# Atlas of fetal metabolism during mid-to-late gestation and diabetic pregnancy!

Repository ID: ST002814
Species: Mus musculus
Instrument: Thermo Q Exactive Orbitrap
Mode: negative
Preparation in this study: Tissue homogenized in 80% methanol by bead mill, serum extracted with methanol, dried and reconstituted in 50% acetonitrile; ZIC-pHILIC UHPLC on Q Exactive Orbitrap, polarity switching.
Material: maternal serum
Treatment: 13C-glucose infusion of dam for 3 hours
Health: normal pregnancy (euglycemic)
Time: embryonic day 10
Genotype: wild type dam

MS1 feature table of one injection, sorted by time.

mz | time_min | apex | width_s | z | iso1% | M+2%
96.9784 | 7.07 | 2.4e5 | 22 | - | - | -
402.1024 | 7.07 | 2.2e5 | 9 | - | - | -
235.9848 | 7.07 | 1.6e5 | 12 | - | - | -
233.9872 | 7.07 | 1.4e5 | 13 | - | - | -
221.0956 | 7.07 | 1.1e5 | 24 | - | - | -
292.1025 | 7.07 | 9.1e4 | 13 | - | - | -
221.0040 | 7.07 | 7.7e4 | 21 | - | - | -
319.1235 | 7.07 | 7.4e4 | 12 | - | - | -
216.0776 | 7.07 | 7.0e4 | 18 | - | - | -
316.1133 | 7.12 | 4.6e5 | 19 | - | - | -
387.1109 | 7.12 | 4.5e5 | 15 | - | - | -
292.0709 | 7.12 | 3.7e5 | 12 | - | - | -
221.0132 | 7.12 | 2.7e5 | 21 | - | - | -
217.0617 | 7.12 | 2.6e5 | 28 | 1 | 26 | -
212.0191 | 7.12 | 2.6e5 | 15 | - | - | -
388.1142 | 7.12 | 2.3e5 | 15 | - | - | -
377.1190 | 7.12 | 2.2e5 | 15 | - | - | -
353.0869 | 7.12 | 2.1e5 | 12 | - | - | -
190.0373 | 7.12 | 2.1e5 | 15 | - | - | -
322.1336 | 7.12 | 2.1e5 | 15 | - | - | -
115.0020 | 7.12 | 1.9e5 | 46 | - | - | -
215.0083 | 7.12 | 1.8e5 | 24 | - | - | -
214.9893 | 7.12 | 1.7e5 | 40 | - | - | -
317.1166 | 7.12 | 1.7e5 | 19 | - | - | -
388.1230 | 7.12 | 1.6e5 | 12 | - | - | -
242.0787 | 7.12 | 1.6e5 | 12 | - | - | -
190.5326 | 7.12 | 9.8e4 | 12 | - | - | -
318.1198 | 7.12 | 9.5e4 | 12 | - | - | -
192.0341 | 7.12 | 8.6e4 | 12 | - | - | -
223.0104 | 7.12 | 8.3e4 | 30 | - | - | -
221.0274 | 7.12 | 7.6e4 | 24 | - | - | -
218.0045 | 7.12 | 7.2e4 | 24 | - | - | -
221.0076 | 7.12 | 7.2e4 | 30 | - | - | -
257.0345 | 7.12 | 6.4e4 | 63 | - | - | -
309.0055 | 7.12 | 5.6e4 | 82 | - | - | -
318.0942 | 7.17 | 3.7e5 | 18 | - | - | -
221.0863 | 7.17 | 3.4e5 | 36 | - | - | -
318.0402 | 7.17 | 2.4e5 | 18 | 1 | 26 | -
293.0088 | 7.17 | 1.9e5 | 18 | - | - | -
277.0315 | 7.17 | 1.2e5 | 21 | - | - | -
324.0604 | 7.17 | 1.2e5 | 12 | - | - | -
223.0852 | 7.17 | 1.2e5 | 30 | - | - | -
155.0575 | 7.17 | 9.8e4 | 18 | - | - | -
170.0555 | 7.17 | 9.1e4 | 21 | - | - | -
476.1321 | 7.17 | 8.8e4 | 15 | - | - | -
182.9710 | 7.17 | 8.2e4 | 12 | - | - | -
229.0820 | 7.17 | 7.9e4 | 30 | - | - | -
403.0797 | 7.17 | 7.3e4 | 15 | - | - | -
295.0056 | 7.17 | 6.5e4 | 15 | - | - | -
288.0840 | 7.22 | 3.8e5 | 18 | - | - | -
220.9654 | 7.22 | 3.7e5 | 21 | - | - | -
334.1241 | 7.22 | 3.6e5 | 21 | 1 | 33 | -
221.0174 | 7.22 | 3.2e5 | 24 | - | - | -
282.0505 | 7.22 | 2.7e5 | 15 | - | - | -
215.0517 | 7.22 | 2.6e5 | 27 | - | - | -
171.0047 | 7.22 | 2.1e5 | 15 | - | - | -
217.0050 | 7.22 | 1.9e5 | 37 | - | - | -
217.0486 | 7.22 | 1.5e5 | 21 | - | - | -
89.0136 | 7.22 | 1.5e5 | 15 | - | - | -
215.0144 | 7.22 | 1.4e5 | 27 | - | - | -
221.0732 | 7.22 | 1.2e5 | 24 | - | - | -
166.0372 | 7.22 | 9.7e4 | 12 | - | - | -
343.0894 | 7.22 | 8.8e4 | 12 | - | - | -
216.0549 | 7.22 | 8.2e4 | 25 | - | - | -
233.0419 | 7.22 | 6.1e4 | 30 | - | - | -
221.0890 | 7.27 | 3.6e5 | 18 | - | - | -
217.0642 | 7.27 | 2.6e5 | 15 | 1 | 26 | -
279.0755 | 7.27 | 2.4e5 | 15 | - | - | -
216.0689 | 7.27 | 2.1e5 | 36 | - | - | -
216.9964 | 7.27 | 2.0e5 | 33 | - | - | -
340.1440 | 7.27 | 1.8e5 | 18 | - | - | -
413.0981 | 7.27 | 1.5e5 | 15 | - | - | -
285.0739 | 7.27 | 1.4e5 | 18 | - | - | -
89.0003 | 7.27 | 1.3e5 | 21 | - | - | -
89.0323 | 7.27 | 1.2e5 | 21 | - | - | -
182.8960 | 7.27 | 1.1e5 | 21 | - | - | -
217.9556 | 7.27 | 1.1e5 | 21 | - | - | -
178.9903 | 7.27 | 1.1e5 | 15 | - | - | -
470.1119 | 7.27 | 9.9e4 | 12 | - | - | -
462.1265 | 7.27 | 7.9e4 | 12 | - | - | -
103.0294 | 7.32 | 4.5e5 | 18 | - | - | -
364.1345 | 7.32 | 4.0e5 | 27 | - | - | -
104.0328 | 7.32 | 4.0e5 | 30 | - | - | -
407.0780 | 7.32 | 3.0e5 | 18 | - | - | -
277.0575 | 7.32 | 2.9e5 | 12 | - | - | -
100.0289 | 7.32 | 2.4e5 | 30 | - | - | -
386.1444 | 7.32 | 2.4e5 | 12 | - | - | -
511.1580 | 7.32 | 2.3e5 | 15 | - | - | -
76.9684 | 7.32 | 1.7e5 | 405 | - | - | -
96.0156 | 7.32 | 1.2e5 | 27 | - | - | -
255.0754 | 7.32 | 1.2e5 | 15 | - | - | -
179.0802 | 7.32 | 1.2e5 | 18 | - | - | -
527.0855 | 7.32 | 1.1e5 | 15 | - | - | -
380.0894 | 7.32 | 9.4e4 | 12 | - | - | -
493.1211 | 7.32 | 8.7e4 | 21 | - | - | -
111.0072 | 7.32 | 7.6e4 | 30 | - | - | -
101.0337 | 7.32 | 6.1e4 | 21 | - | - | -
76.0379 | 7.32 | 5.6e4 | 18 | - | - | -
185.1025 | 7.32 | 5.3e4 | 15 | - | - | -
371.1159 | 7.37 | 5.7e5 | 33 | - | - | -
